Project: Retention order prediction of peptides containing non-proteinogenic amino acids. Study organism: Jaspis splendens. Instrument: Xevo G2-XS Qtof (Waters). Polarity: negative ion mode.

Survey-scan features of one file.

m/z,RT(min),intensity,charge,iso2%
456.944,1.65,3.9e2,-,-
91.004,1.65,4.6e2,-,-
145.935,1.65,3.9e2,-,-
197.806,1.65,3.1e2,-,-
195.810,1.66,3.5e2,-,-
146.940,1.68,4.7e2,-,-
360.034,1.68,5.4e2,-,-
235.925,1.68,4.5e2,-,-
102.952,1.68,3.9e2,-,-
101.939,1.68,2.7e2,-,-
101.942,1.69,2.8e2,-,-
199.810,1.71,3.2e2,-,-
145.935,1.71,4.1e2,-,-
195.812,1.72,4.6e2,-,-
102.949,1.73,3.5e2,-,-
146.940,1.73,3.2e2,-,-
91.003,1.74,4.6e2,-,-
235.928,1.74,4.5e2,-,-
145.932,1.74,4.6e2,-,-
146.938,1.76,3.8e2,-,-
195.810,1.76,4.0e2,-,-
91.006,1.76,2.7e2,-,-
125.871,1.77,2.9e2,-,-
440.036,1.77,2.8e2,-,-
235.923,1.78,2.9e2,-,-
145.940,1.79,3.5e2,-,-
116.928,1.79,3.7e2,-,-
146.936,1.79,2.9e2,-,-
235.927,1.80,6.2e2,1,-
358.028,1.81,6.6e2,-,-
195.813,1.81,2.8e2,-,-
160.846,1.81,3.0e2,-,-
116.932,1.81,2.7e2,-,-
101.941,1.82,3.2e2,-,-
146.939,1.82,4.2e2,-,-
91.007,1.83,3.1e2,-,-
358.032,1.83,3.1e2,-,-
195.811,1.83,3.4e2,-,-
116.927,1.83,2.9e2,-,-
116.934,1.84,3.2e2,-,-
145.940,1.84,3.4e2,-,-
145.928,1.84,2.6e2,-,-
358.026,1.85,3.4e2,-,-
125.873,1.85,2.9e2,-,-
116.930,1.85,2.8e2,-,-
102.947,1.86,3.2e2,-,-
146.937,1.87,4.1e2,-,-
227.006,1.87,2.9e2,-,-
235.930,1.87,5.3e2,-,-
358.030,1.87,3.8e2,-,-
91.008,1.88,4.1e2,-,-
116.929,1.88,3.5e2,-,-
207.839,1.88,3.1e2,-,-
199.804,1.89,3.1e2,-,-
145.928,1.89,3.3e2,-,-
522.952,1.90,4.2e2,-,-
145.934,1.90,3.6e2,-,-
522.973,1.91,6.4e2,-,-
137.012,1.91,3.0e2,-,-
428.042,1.92,4.2e2,1,-
850.097,1.92,3.2e2,-,-
102.949,1.92,4.0e2,-,-
438.011,1.92,4.2e2,-,-
902.020,1.92,3.4e2,-,-
125.875,1.92,2.9e2,-,-
422.031,1.92,2.7e2,-,-
91.009,1.93,2.8e2,-,-
195.811,1.93,5.6e2,-,-
344.906,1.93,4.0e2,-,-
428.035,1.93,5.0e2,-,-
849.092,1.93,6.1e2,-,-
440.037,1.93,3.5e2,-,-
438.020,1.93,4.6e2,1,-
849.075,1.94,4.2e2,-,-
769.128,1.94,3.8e2,1,-
226.878,1.94,2.8e2,-,-
503.999,1.94,2.7e2,-,-
548.912,1.94,2.7e2,-,-
438.026,1.94,2.7e2,-,-
902.004,1.95,3.6e2,-,-
849.113,1.95,3.5e2,-,-
101.941,1.95,2.8e2,-,-
440.030,1.95,2.7e2,-,-
195.807,1.95,3.8e2,-,-
199.807,1.95,3.3e2,-,-
769.141,1.95,3.4e2,-,-
145.933,1.95,3.0e2,-,-
428.042,1.96,4.2e2,-,-
235.924,1.96,3.4e2,-,-
96.960,1.96,3.5e2,-,-
116.927,1.96,3.2e2,-,-
146.942,1.97,3.0e2,-,-
101.940,1.97,2.9e2,-,-
195.808,1.97,3.1e2,-,-
96.961,1.98,3.3e2,-,-
586.098,1.98,3.8e2,-,-
422.022,1.98,3.2e2,-,-
195.819,1.98,3.7e2,-,-
235.928,1.98,3.0e2,-,-
91.003,1.99,3.3e2,-,-
251.497,2.00,3.8e2,-,-
205.841,2.00,2.9e2,-,-
195.810,2.00,5.1e2,-,-
199.800,2.00,3.7e2,-,-
102.949,2.01,4.9e2,-,-
146.941,2.01,3.8e2,-,-
91.004,2.01,3.1e2,-,-
145.931,2.02,4.7e2,-,-
235.930,2.02,3.3e2,-,-
91.003,2.03,5.5e2,-,-
197.805,2.03,4.5e2,-,-
425.037,2.03,3.1e2,-,-
235.925,2.04,5.5e2,-,-
197.809,2.04,4.6e2,-,-
425.044,2.04,3.6e2,-,-
199.803,2.04,2.7e2,-,-
519.080,2.05,6.1e2,1,-
352.864,2.05,2.8e2,-,-
251.495,2.05,4.3e2,-,-
197.810,2.06,5.9e2,-,-
91.002,2.06,2.9e2,-,-
547.071,2.06,4.5e2,-,-
146.939,2.06,3.4e2,-,-
146.935,2.07,3.9e2,-,-
235.923,2.07,3.6e2,-,-
519.071,2.07,4.9e2,1,-
195.818,2.07,4.7e2,-,-
205.843,2.07,2.6e2,-,-
116.928,2.08,3.2e2,-,-
101.939,2.09,4.2e2,-,-
125.877,2.09,3.0e2,-,-
91.004,2.11,5.7e2,-,-
235.925,2.12,4.5e2,-,-
102.950,2.13,2.9e2,-,-
547.083,2.13,4.6e2,1,-
195.811,2.14,6.4e2,-,-
297.102,2.14,3.4e2,-,-
137.025,2.14,3.7e2,-,-
199.807,2.14,3.2e2,-,-
251.496,2.14,3.8e2,-,-
547.073,2.14,2.7e2,-,-
101.941,2.15,3.5e2,-,-
137.021,2.15,3.0e2,-,-
519.086,2.15,2.9e2,-,-
127.878,2.15,2.6e2,-,-
146.938,2.16,4.0e2,-,-
125.873,2.16,3.4e2,-,-
197.811,2.16,5.9e2,-,-
137.025,2.16,3.9e2,-,-
207.937,2.16,2.7e2,-,-
116.926,2.16,3.4e2,-,-
160.842,2.16,3.3e2,-,-
424.039,2.17,4.6e2,-,-
102.951,2.17,2.8e2,-,-
125.877,2.17,4.2e2,-,-
235.928,2.17,4.2e2,-,-
199.804,2.17,3.8e2,-,-
195.813,2.18,5.3e2,-,-
116.927,2.19,5.1e2,-,-
195.817,2.19,4.3e2,-,-
117.935,2.20,2.6e2,-,-
145.935,2.20,3.0e2,-,-
116.928,2.21,3.6e2,-,-
235.927,2.21,4.4e2,-,-
424.052,2.22,3.4e2,-,-
547.050,2.22,2.6e2,-,-
235.930,2.23,4.2e2,-,-
101.943,2.23,3.1e2,-,-
146.941,2.23,2.9e2,-,-
195.823,2.23,2.8e2,-,-
637.153,2.23,3.7e2,-,-
193.017,2.24,3.7e2,-,-
195.811,2.24,5.0e2,-,-
193.020,2.24,6.2e2,-,-
146.938,2.25,4.9e2,-,-
235.925,2.25,5.0e2,-,-
91.003,2.25,3.6e2,-,-
74.990,2.26,3.2e2,-,-
182.029,2.26,6.4e2,-,-
153.021,2.26,3.7e2,-,-
387.020,2.27,3.1e2,-,-
193.017,2.27,3.6e2,-,-
101.941,2.27,3.0e2,-,-
197.009,2.28,3.0e2,-,-
197.810,2.28,5.0e2,-,-
195.030,2.28,3.2e2,-,-
116.932,2.28,2.8e2,-,-
235.924,2.29,4.9e2,-,-
387.032,2.30,2.8e2,-,-
199.804,2.30,2.8e2,-,-
686.165,2.30,3.2e2,-,-
199.810,2.30,3.6e2,-,-
153.024,2.30,2.7e2,-,-
649.163,2.31,6.4e2,-,-
235.929,2.31,3.7e2,-,-
205.847,2.31,3.0e2,-,-
116.926,2.32,3.5e2,-,-
235.926,2.32,3.5e2,-,-
102.947,2.32,2.7e2,-,-
789.213,2.33,4.4e2,-,-
